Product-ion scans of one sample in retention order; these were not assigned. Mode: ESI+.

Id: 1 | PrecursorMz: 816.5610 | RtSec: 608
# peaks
816.557[100]
815.032[12]
814.552[16]
776.143[4]
700.470[9]
645.421[5]
524.336[5]
510.375[4]
437.257[5]
389.160[5]
368.141[5]
366.174[5]
363.170[9]
362.157[8]
326.136[5]
323.108[6]
298.140[4]
297.235[5]
293.109[4]
290.194[5]
285.107[5]
284.118[7]
283.113[19]
279.015[5]
272.181[5]
265.106[15]
255.153[5]
220.036[5]

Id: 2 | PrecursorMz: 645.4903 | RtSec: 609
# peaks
643.512[15]
642.490[11]
470.348[9]
469.350[32]
424.234[9]
406.221[21]
397.282[9]
378.225[20]
360.208[10]
353.273[14]
350.162[9]
338.233[12]
337.230[29]
332.156[11]
331.131[11]
309.201[29]
304.152[11]
286.142[53]
276.157[16]
265.176[34]
263.127[10]
249.141[12]
235.140[10]
204.068[12]
194.120[13]
193.120[69]
178.091[16]
177.089[100]

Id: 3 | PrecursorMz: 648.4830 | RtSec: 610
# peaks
648.488[59]
645.637[14]
633.215[12]
534.303[14]
490.350[18]
469.345[16]
466.365[17]
407.224[21]
406.225[26]
379.226[16]
378.233[57]
360.212[23]
337.228[20]
322.165[20]
310.200[20]
309.202[50]
304.158[49]
287.154[23]
286.145[100]
276.156[20]
265.178[65]
245.111[20]
218.110[13]
194.133[16]
193.120[40]
190.126[21]
189.115[13]
177.090[97]

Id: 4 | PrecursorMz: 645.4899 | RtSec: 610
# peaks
642.596[15]
537.274[11]
536.363[26]
490.361[30]
470.356[15]
462.303[12]
406.224[15]
379.237[11]
378.299[13]
378.226[100]
372.330[13]
360.218[33]
337.231[27]
322.229[12]
322.152[17]
309.201[34]
304.151[33]
286.142[56]
279.191[12]
265.171[16]
263.126[13]
245.112[12]
230.116[12]
227.107[12]
199.147[13]
193.118[53]
178.088[23]
177.089[88]

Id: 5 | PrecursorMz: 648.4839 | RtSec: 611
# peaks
648.488[13]
536.363[11]
491.348[11]
432.240[8]
408.233[8]
407.229[10]
406.223[20]
380.241[13]
379.237[19]
378.229[79]
360.212[9]
350.158[32]
332.221[12]
332.147[11]
322.165[31]
304.155[45]
294.179[10]
287.148[13]
286.143[100]
268.130[10]
245.116[13]
242.116[12]
226.124[10]
222.133[8]
193.121[26]
190.128[11]
178.094[9]
177.092[24]

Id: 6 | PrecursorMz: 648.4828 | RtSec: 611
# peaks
536.332[8]
518.353[9]
491.357[9]
490.353[19]
469.346[9]
434.284[17]
406.220[27]
379.231[17]
378.230[69]
360.214[9]
350.162[12]
332.222[9]
332.151[10]
322.167[35]
309.210[13]
305.154[13]
304.152[47]
301.175[7]
287.142[22]
286.143[100]
258.153[10]
245.118[22]
227.129[8]
226.119[11]
217.122[11]
190.122[31]
189.130[8]
177.110[7]

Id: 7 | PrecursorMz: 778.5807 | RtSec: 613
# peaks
778.580[100]
776.522[5]
775.531[4]
716.514[2]
693.992[6]
598.525[2]
577.530[2]
549.481[3]
535.312[2]
504.414[2]
504.314[2]
429.092[2]
418.263[2]
389.185[2]
359.026[2]
358.094[2]
356.074[4]
355.070[2]
305.162[2]
300.049[2]
299.060[3]
251.159[2]
246.152[2]
226.057[2]
225.039[2]
217.202[2]
185.077[4]
184.073[21]

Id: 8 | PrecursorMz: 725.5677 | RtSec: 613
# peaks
723.534[18]
722.622[38]
666.529[43]
554.403[31]
552.506[31]
551.496[65]
484.365[15]
470.348[12]
452.333[30]
442.283[30]
358.215[15]
354.233[15]
340.212[33]
337.146[16]
336.144[100]
322.203[15]
318.140[33]
316.122[16]
308.154[15]
291.144[20]
290.142[62]
255.086[21]
246.147[33]
244.130[42]
228.091[37]
211.068[15]
206.125[12]
182.079[31]

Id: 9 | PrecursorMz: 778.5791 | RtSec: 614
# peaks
778.580[100]
776.631[2]
776.542[5]
775.602[2]
775.522[6]
719.558[1]
663.403[1]
617.461[2]
597.008[1]
576.519[1]
568.410[1]
551.398[1]
521.287[2]
475.305[1]
430.092[1]
429.087[2]
374.072[2]
360.022[4]
359.030[2]
355.073[4]
327.154[1]
307.260[2]
300.058[1]
223.074[2]
185.079[1]
185.015[1]
184.097[2]
184.072[8]

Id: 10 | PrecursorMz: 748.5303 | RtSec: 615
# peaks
748.528[100]
746.655[5]
689.507[16]
688.505[31]
677.565[6]
666.525[6]
577.513[11]
576.504[25]
576.390[5]
575.499[52]
563.498[16]
554.400[12]
551.505[5]
498.359[5]
470.361[5]
412.156[5]
372.249[5]
331.006[6]
325.290[6]
325.272[5]
302.980[5]
270.134[5]
257.228[5]
233.229[7]
211.057[6]
203.106[6]
197.008[5]
195.002[24]

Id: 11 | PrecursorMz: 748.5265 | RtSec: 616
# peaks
748.536[81]
746.505[10]
745.557[22]
728.671[8]
689.501[15]
688.510[32]
667.529[11]
666.529[19]
611.503[11]
578.509[11]
577.513[13]
576.511[46]
575.503[100]
563.507[7]
552.507[8]
534.973[8]
506.340[7]
501.344[8]
473.055[9]
433.270[7]
425.374[7]
418.271[8]
353.236[12]
342.199[7]
341.034[9]
313.267[13]
195.004[52]
168.996[7]

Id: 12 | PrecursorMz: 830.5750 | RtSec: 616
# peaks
830.576[100]
828.563[16]
828.161[4]
771.554[7]
770.555[12]
718.444[5]
649.395[4]
519.426[4]
517.397[4]
409.139[5]
363.170[4]
354.182[6]
353.179[6]
336.177[4]
335.166[8]
334.162[21]
328.189[4]
311.163[4]
301.132[4]
297.140[5]
288.159[7]
279.162[6]
279.115[5]
274.185[4]
270.151[4]
247.085[4]
239.155[4]
184.073[4]

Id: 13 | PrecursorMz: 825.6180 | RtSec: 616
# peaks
823.631[5]
823.569[5]
822.539[7]
770.546[6]
498.347[5]
480.333[4]
465.298[4]
464.313[4]
409.262[3]
352.178[27]
350.155[4]
336.170[4]
335.164[11]
334.164[100]
333.158[4]
332.142[7]
326.187[4]
319.084[5]
316.157[7]
308.189[4]
306.167[10]
290.175[4]
289.167[6]
288.159[9]
274.149[4]
260.165[15]
243.088[4]
226.126[4]

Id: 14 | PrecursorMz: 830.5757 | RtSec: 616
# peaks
830.573[100]
828.557[17]
771.572[5]
770.553[8]
768.541[4]
658.428[7]
600.514[6]
575.509[3]
505.419[4]
456.986[3]
412.319[4]
408.100[3]
391.209[4]
355.170[3]
353.187[6]
352.177[5]
349.230[3]
335.163[8]
334.168[10]
333.148[3]
332.150[4]
323.296[3]
316.154[5]
297.136[5]
296.123[4]
293.225[4]
281.048[3]
233.169[6]

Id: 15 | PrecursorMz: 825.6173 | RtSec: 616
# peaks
823.528[7]
822.565[4]
821.581[4]
776.586[4]
770.559[4]
762.522[5]
498.355[5]
481.329[4]
480.330[16]
394.194[4]
353.182[7]
352.179[17]
351.198[8]
350.162[5]
335.171[10]
334.162[100]
332.143[9]
314.147[4]
307.174[4]
306.171[17]
305.141[4]
304.153[5]
302.133[4]
289.172[5]
288.158[10]
283.120[5]
213.101[4]
203.125[5]

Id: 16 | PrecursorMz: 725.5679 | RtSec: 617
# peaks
618.405[26]
607.398[15]
555.411[15]
554.400[23]
552.489[15]
551.509[52]
537.481[24]
477.320[17]
470.345[17]
401.156[19]
392.208[23]
358.224[21]
341.206[18]
337.146[21]
336.145[38]
318.129[21]
312.155[21]
295.134[26]
294.136[100]
263.244[15]
246.152[38]
244.130[37]
239.093[31]
237.072[47]
233.071[16]
229.096[15]
228.079[15]
177.129[17]

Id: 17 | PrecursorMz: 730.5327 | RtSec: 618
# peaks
730.528[63]
728.509[20]
655.480[5]
618.399[7]
589.531[13]
478.324[12]
477.323[12]
391.280[13]
341.217[5]
334.320[5]
319.259[4]
314.267[5]
307.182[5]
300.117[5]
299.112[7]
294.213[5]
294.133[33]
282.105[5]
268.129[5]
266.143[8]
258.106[8]
257.103[10]
249.075[4]
239.093[100]
237.077[22]
221.113[8]
221.078[7]
193.087[12]

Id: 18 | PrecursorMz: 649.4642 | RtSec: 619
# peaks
649.465[100]
647.453[26]
589.456[6]
539.343[3]
538.341[5]
537.342[16]
536.339[4]
535.313[3]
490.372[3]
477.343[2]
463.287[3]
450.348[2]
425.219[3]
423.207[2]
378.301[2]
365.184[3]
350.157[2]
309.181[2]
304.153[7]
295.089[2]
286.145[5]
263.121[3]
214.080[6]
213.079[13]
211.060[6]
207.138[2]
195.065[5]
193.048[2]

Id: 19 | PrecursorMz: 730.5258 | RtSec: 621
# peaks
730.527[100]
728.544[10]
727.952[11]
666.520[11]
590.523[31]
589.516[15]
589.439[13]
554.421[9]
478.335[11]
477.321[35]
445.282[11]
403.247[9]
391.283[15]
384.224[10]
350.199[20]
344.250[9]
339.290[9]
312.142[44]
305.167[12]
295.138[23]
294.133[44]
281.113[10]
277.211[9]
246.154[9]
240.101[10]
239.098[22]
237.078[20]
236.099[9]

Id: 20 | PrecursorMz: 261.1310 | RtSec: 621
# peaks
261.130[100]
259.155[13]
259.122[5]
220.091[14]
219.100[9]
191.122[6]
176.092[15]

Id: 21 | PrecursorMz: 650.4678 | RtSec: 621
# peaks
650.466[100]
648.454[39]
647.447[78]
590.449[26]
589.444[61]
538.340[24]
537.336[66]
536.326[17]
535.322[53]
478.318[9]
477.317[24]
450.321[7]
423.205[9]
373.257[6]
352.246[7]
347.199[7]
305.173[16]
254.142[10]
240.138[7]
231.120[6]
231.096[7]
220.155[9]
215.141[6]
215.085[14]
214.077[18]
213.075[49]
211.060[8]
196.099[7]

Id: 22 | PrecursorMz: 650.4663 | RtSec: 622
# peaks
650.465[100]
648.451[30]
647.446[66]
591.446[9]
590.445[15]
589.440[86]
538.348[7]
537.340[36]
536.331[18]
535.320[13]
478.322[10]
477.320[23]
475.299[5]
425.216[8]
423.206[24]
368.319[5]
305.170[10]
295.015[5]
276.162[5]
266.177[6]
263.133[5]
259.169[5]
254.205[9]
231.082[5]
216.084[5]
214.080[12]
213.074[55]
208.138[5]

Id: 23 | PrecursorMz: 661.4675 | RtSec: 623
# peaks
661.470[100]
605.999[11]
603.467[12]
601.457[14]
551.327[29]
550.341[14]
549.342[39]
507.338[15]
477.313[27]
438.342[12]
424.317[15]
381.262[11]
324.226[12]
310.194[12]
308.152[13]
298.204[22]
297.214[17]
295.194[22]
273.145[12]
270.220[21]
263.041[13]
261.195[13]
251.210[14]
244.140[13]
241.135[14]
226.080[11]
207.033[11]
187.151[18]

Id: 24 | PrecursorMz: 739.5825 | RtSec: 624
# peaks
737.506[3]
684.516[4]
682.506[3]
600.508[7]
599.505[24]
552.506[8]
551.503[21]
550.490[5]
549.484[8]
327.287[3]
326.162[5]
324.141[3]
310.152[3]
309.151[19]
308.149[100]
306.134[7]
290.140[18]
288.122[3]
281.155[3]
280.154[8]
278.141[4]
272.128[3]
263.150[4]
262.144[15]
244.134[7]
234.150[7]
218.151[3]
216.139[6]

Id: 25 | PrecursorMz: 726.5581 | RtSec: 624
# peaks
706.640[9]
668.531[7]
666.541[21]
551.505[16]
536.419[9]
513.347[7]
512.355[9]
470.351[15]
452.334[10]
425.295[7]
424.272[20]
383.225[8]
313.166[8]
312.146[21]
308.140[11]
297.212[7]
295.130[7]
294.135[22]
293.170[13]
290.141[11]
270.102[11]
266.141[7]
253.108[7]
251.149[9]
250.144[100]
228.082[9]
219.003[7]
208.130[14]

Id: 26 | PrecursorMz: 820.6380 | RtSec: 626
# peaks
817.560[15]
743.419[15]
674.524[11]
649.512[11]
608.442[11]
577.269[15]
575.397[13]
477.337[12]
450.301[11]
407.219[22]
389.204[100]
361.213[14]
350.167[21]
345.204[11]
343.202[11]
343.159[11]
337.169[13]
335.223[12]
332.149[21]
318.219[12]
317.219[54]
315.227[12]
315.197[12]
275.130[12]
256.236[15]
248.151[12]
245.195[12]
190.085[13]

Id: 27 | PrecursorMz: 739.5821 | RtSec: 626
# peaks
737.475[82]
682.487[2]
630.388[2]
600.507[9]
599.502[19]
575.425[2]
552.507[4]
551.504[10]
550.489[4]
549.490[10]
327.163[2]
326.159[8]
309.151[14]
308.149[100]
306.137[9]
290.138[10]
289.126[3]
288.125[8]
281.155[3]
280.155[7]
272.129[3]
263.147[3]
262.144[11]
251.092[25]
246.149[3]
244.132[9]
234.151[3]
216.138[2]

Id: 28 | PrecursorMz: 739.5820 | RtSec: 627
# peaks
737.474[55]
600.508[9]
599.505[12]
575.417[6]
552.500[3]
551.501[11]
550.493[4]
549.487[13]
326.160[9]
309.152[21]
308.149[100]
306.130[8]
291.140[2]
290.140[19]
288.123[7]
280.155[9]
272.126[5]
263.235[4]
263.145[5]
262.144[16]
251.094[5]
246.147[5]
244.133[9]
234.151[3]
218.155[7]
217.120[2]
216.136[3]
195.003[3]

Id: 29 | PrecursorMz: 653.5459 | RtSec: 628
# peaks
650.474[11]
545.379[7]
544.364[26]
432.237[8]
380.317[4]
328.221[6]
283.139[5]
282.137[14]
280.117[34]
266.125[8]
265.127[18]
264.122[100]
263.110[22]
262.107[79]
252.127[4]
243.279[5]
237.136[6]
236.127[19]
234.107[5]
225.077[10]
222.100[5]
220.094[14]
218.116[12]
208.130[5]
206.115[4]
192.140[29]
190.123[12]
190.085[5]

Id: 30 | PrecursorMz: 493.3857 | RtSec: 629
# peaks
493.386[86]
491.306[2]
490.302[3]
459.019[2]
415.811[3]
383.277[4]
382.264[11]
381.260[100]
379.242[7]
378.272[6]
305.777[5]
287.144[5]
283.837[2]
281.061[5]
269.136[21]
253.041[7]
251.015[5]
227.201[9]
195.072[8]
182.052[5]
168.080[8]

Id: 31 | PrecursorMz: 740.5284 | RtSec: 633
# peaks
738.490[25]
737.499[9]
682.509[18]
600.510[21]
599.504[100]
576.435[9]
575.427[45]
552.519[12]
551.503[82]
550.492[26]
549.486[59]
391.282[11]
337.268[11]
309.160[21]
308.148[71]
306.134[15]
299.259[9]
288.119[13]
273.100[8]
264.164[12]
263.240[15]
262.141[19]
245.229[14]
241.071[8]
238.146[8]
227.035[10]
195.009[19]
187.152[9]

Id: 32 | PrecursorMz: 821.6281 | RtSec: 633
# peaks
763.612[9]
761.606[24]
694.008[9]
649.475[10]
623.020[9]
611.468[12]
575.422[12]
551.496[11]
480.320[22]
479.165[9]
477.313[11]
463.273[9]
407.233[15]
404.984[9]
389.207[29]
368.251[8]
368.212[28]
362.215[10]
346.228[19]
345.216[100]
323.163[11]
305.147[10]
303.199[9]
295.265[11]
288.163[11]
255.205[9]
238.085[9]
220.038[8]

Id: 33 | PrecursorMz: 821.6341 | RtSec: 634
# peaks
817.539[12]
761.614[15]
649.476[23]
607.426[10]
575.502[22]
550.457[12]
498.344[10]
495.294[12]
493.296[11]
480.328[25]
479.194[10]
477.322[15]
477.297[12]
435.276[16]
430.371[10]
425.226[11]
407.221[11]
389.203[20]
388.249[18]
385.017[11]
352.144[10]
347.226[12]
346.216[38]
345.216[100]
299.248[10]
293.095[11]
291.273[10]
205.104[10]

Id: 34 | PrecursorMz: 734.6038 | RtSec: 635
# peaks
595.476[12]
576.500[9]
575.546[12]
575.506[28]
549.481[38]
539.487[10]
346.186[14]
345.180[100]
337.236[25]
329.286[11]
327.250[9]
327.225[15]
320.142[9]
318.198[14]
317.191[25]
306.137[29]
305.206[14]
288.119[9]
279.026[13]
265.173[17]
264.121[10]
263.246[9]
260.212[11]
257.236[15]
246.148[11]
229.127[11]
177.113[9]
173.135[10]

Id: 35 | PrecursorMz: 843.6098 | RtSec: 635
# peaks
843.604[100]
841.582[8]
784.580[21]
783.599[30]
782.562[7]
761.577[8]
713.313[9]
690.489[9]
650.474[8]
592.494[9]
505.202[9]
454.160[7]
441.233[7]
436.287[9]
435.282[10]
396.173[13]
395.169[9]
393.149[9]
362.155[7]
351.131[7]
337.112[7]
323.292[8]
294.106[7]
284.970[8]
265.126[12]
249.115[8]
222.180[7]
191.186[13]

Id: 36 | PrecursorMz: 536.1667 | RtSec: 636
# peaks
534.505[7]
534.467[5]
533.341[6]
520.501[8]
519.474[7]
465.410[5]
417.035[5]
416.027[6]
415.035[23]
361.033[6]
355.071[5]
345.978[9]
344.977[16]
341.019[6]
328.964[7]
326.979[8]
302.055[10]
301.053[13]
300.061[18]
299.321[7]
299.064[100]
283.049[9]
282.277[29]
282.050[12]
281.048[15]
227.027[6]
225.044[23]
224.063[9]

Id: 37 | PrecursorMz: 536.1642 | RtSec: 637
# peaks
534.507[11]
533.528[6]
533.492[7]
533.449[7]
417.040[8]
416.036[20]
415.038[24]
360.023[9]
359.032[17]
345.989[7]
344.974[27]
328.956[8]
327.960[7]
326.965[13]
302.061[7]
301.063[19]
300.062[17]
299.063[100]
284.283[7]
284.029[6]
283.049[17]
282.278[28]
281.052[41]
239.092[12]
227.050[9]
225.040[12]
207.027[6]
199.029[7]

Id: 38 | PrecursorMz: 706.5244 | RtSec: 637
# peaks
706.522[100]
704.631[44]
704.563[18]
595.404[22]
594.406[31]
591.533[10]
551.409[16]
550.395[14]
482.286[19]
438.277[12]
436.258[12]
426.340[10]
420.242[11]
408.196[17]
380.212[18]
377.316[21]
362.193[13]
357.065[11]
355.063[12]
344.279[11]
338.233[16]
337.234[20]
324.146[9]
265.176[13]
251.188[11]
225.041[11]
194.126[11]
177.085[19]

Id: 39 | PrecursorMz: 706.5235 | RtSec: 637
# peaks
706.527[100]
704.702[10]
704.615[46]
704.535[13]
617.056[14]
594.407[25]
589.515[14]
550.408[22]
548.394[15]
497.382[27]
492.328[15]
464.273[17]
444.309[13]
426.335[12]
386.200[11]
378.323[14]
377.324[37]
375.307[10]
357.057[17]
337.251[28]
324.165[11]
266.175[13]
265.177[84]
256.240[11]
246.105[11]
194.115[13]
193.116[27]
177.086[40]

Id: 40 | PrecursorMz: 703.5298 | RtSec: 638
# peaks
703.530[25]
683.641[16]
591.503[15]
589.525[21]
549.391[14]
529.345[14]
497.395[16]
429.094[12]
425.324[35]
419.161[11]
388.338[13]
377.356[12]
371.096[12]
357.084[14]
356.067[19]
355.062[31]
341.020[12]
337.237[100]
282.276[13]
266.186[25]
265.178[70]
263.236[12]
235.127[11]
225.045[20]
224.061[23]
193.117[20]
178.091[21]
177.090[98]

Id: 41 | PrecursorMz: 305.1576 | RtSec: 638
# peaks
305.157[100]
303.148[17]
235.081[9]
220.866[10]
215.888[9]
199.109[19]
187.085[18]

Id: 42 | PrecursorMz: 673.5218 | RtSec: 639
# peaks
673.525[12]
671.548[8]
670.626[10]
670.500[10]
576.575[6]
499.377[6]
498.375[9]
497.380[27]
425.326[18]
353.266[12]
345.280[7]
338.240[22]
337.282[8]
337.236[88]
317.243[6]
305.060[6]
302.292[7]
283.285[7]
266.177[12]
265.177[53]
239.240[7]
209.149[6]
194.120[7]
193.120[78]
189.175[9]
179.104[6]
178.097[6]
177.087[100]

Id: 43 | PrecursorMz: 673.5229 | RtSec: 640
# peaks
673.532[14]
671.495[9]
670.521[7]
652.614[8]
576.501[7]
575.501[21]
499.392[6]
497.375[23]
441.402[7]
426.328[11]
425.322[21]
365.283[5]
355.247[6]
338.246[22]
337.233[100]
331.189[6]
283.288[7]
283.206[6]
266.181[9]
265.175[32]
253.204[6]
244.210[5]
239.233[7]
193.119[55]
184.178[7]
178.088[8]
177.090[73]
163.070[6]

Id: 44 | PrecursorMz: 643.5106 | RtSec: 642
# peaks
576.447[8]
569.357[5]
499.391[9]
498.471[6]
498.378[22]
497.384[27]
463.312[5]
448.452[5]
409.274[7]
398.392[9]
385.313[10]
365.182[8]
354.278[6]
353.266[27]
339.254[10]
338.239[35]
337.233[93]
318.243[6]
317.242[5]
313.278[5]
291.205[7]
265.202[6]
236.165[7]
209.170[5]
193.121[100]
179.099[6]
178.090[15]
177.089[60]

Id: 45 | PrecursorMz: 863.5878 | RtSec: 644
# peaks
863.578[100]
861.637[18]
861.570[19]
835.477[9]
804.569[16]
803.576[14]
799.569[14]
747.519[9]
701.576[10]
673.288[9]
619.483[12]
608.266[12]
562.423[13]
555.160[10]
551.502[11]
551.302[11]
503.228[9]
488.148[9]
385.170[9]
357.158[10]
354.179[10]
338.162[10]
311.112[15]
309.102[14]
294.099[13]
294.038[10]
257.219[15]
211.157[16]

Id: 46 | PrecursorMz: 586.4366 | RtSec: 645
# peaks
586.442[3]
534.531[2]
533.367[1]
532.375[1]
531.380[9]
530.374[22]
528.227[1]
518.744[1]
476.318[3]
475.312[22]
474.404[1]
474.312[100]
472.312[2]
419.250[3]
419.181[1]
418.250[31]
364.199[2]
362.189[5]
350.034[1]
325.214[1]
324.210[1]
307.128[3]
180.105[1]

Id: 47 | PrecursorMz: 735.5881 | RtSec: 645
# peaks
735.579[22]
732.418[20]
652.520[7]
651.526[25]
624.476[16]
623.450[7]
587.429[9]
571.344[11]
563.499[9]
539.404[19]
522.400[11]
521.392[30]
494.400[8]
493.397[11]
465.333[8]
409.287[22]
392.271[19]
391.308[8]
391.259[100]
363.268[13]
309.122[11]
297.143[10]
281.137[8]
280.145[10]
279.136[11]
251.142[9]
196.092[8]
184.069[9]

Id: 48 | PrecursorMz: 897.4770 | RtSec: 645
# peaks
879.915[4]
879.449[4]
870.495[5]
767.334[12]
732.444[5]
731.417[12]
712.298[6]
677.349[11]
676.358[19]
675.348[31]
648.388[5]
621.307[13]
620.298[14]
619.290[61]
595.922[5]
593.276[8]
565.236[5]
564.233[34]
563.296[4]
563.225[100]
533.249[10]
514.272[5]
513.253[5]
490.035[5]
417.238[4]
415.168[9]
374.096[4]
219.171[8]

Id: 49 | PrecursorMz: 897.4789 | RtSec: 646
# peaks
880.468[12]
869.674[5]
869.542[10]
768.351[7]
713.269[5]
712.280[8]
711.324[5]
711.276[16]
680.478[12]
677.360[7]
676.353[49]
675.356[50]
620.294[44]
619.294[53]
599.463[8]
593.278[14]
565.267[5]
565.226[15]
564.235[43]
563.229[100]
483.346[6]
472.236[7]
452.168[9]
415.177[18]
353.172[6]
297.112[9]
205.124[6]
197.120[7]

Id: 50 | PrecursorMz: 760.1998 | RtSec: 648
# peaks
758.557[28]
757.558[34]
646.448[12]
645.444[17]
579.316[14]
575.526[25]
562.416[12]
519.929[10]
400.992[14]
371.095[14]
361.030[11]
357.065[26]
356.065[49]
355.070[100]
342.018[10]
301.059[13]
300.058[17]
299.061[36]
285.008[34]
281.055[25]
271.133[10]
266.997[14]
226.043[22]
225.064[13]
225.042[14]
223.064[27]
184.073[11]
175.146[11]

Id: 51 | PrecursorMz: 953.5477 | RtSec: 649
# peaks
916.530[10]
901.625[8]
879.473[9]
768.359[10]
733.436[11]
732.416[27]
731.411[73]
730.277[13]
677.361[8]
676.354[49]
675.346[49]
673.235[11]
620.303[8]
619.289[62]
565.249[15]
564.244[21]
563.316[8]
563.228[100]
527.304[11]
480.273[7]
471.239[13]
461.526[11]
430.293[14]
415.184[8]
406.176[13]
343.107[9]
297.119[11]
269.127[14]

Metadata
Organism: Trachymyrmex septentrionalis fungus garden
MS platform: maXis
Study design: Fungus garden samples from the ant Trachymyrmex septentrionalis were collected at several sites and extracted for untargeted LC-MS/MS. The data serve as a test set for the Network Annotation Propagation tool, with no experimental comparison.
Method: C18 reversed phase, ESI, maXis Q-TOF
Material: fungus garden
Extract: dichloromethane/methanol
Study: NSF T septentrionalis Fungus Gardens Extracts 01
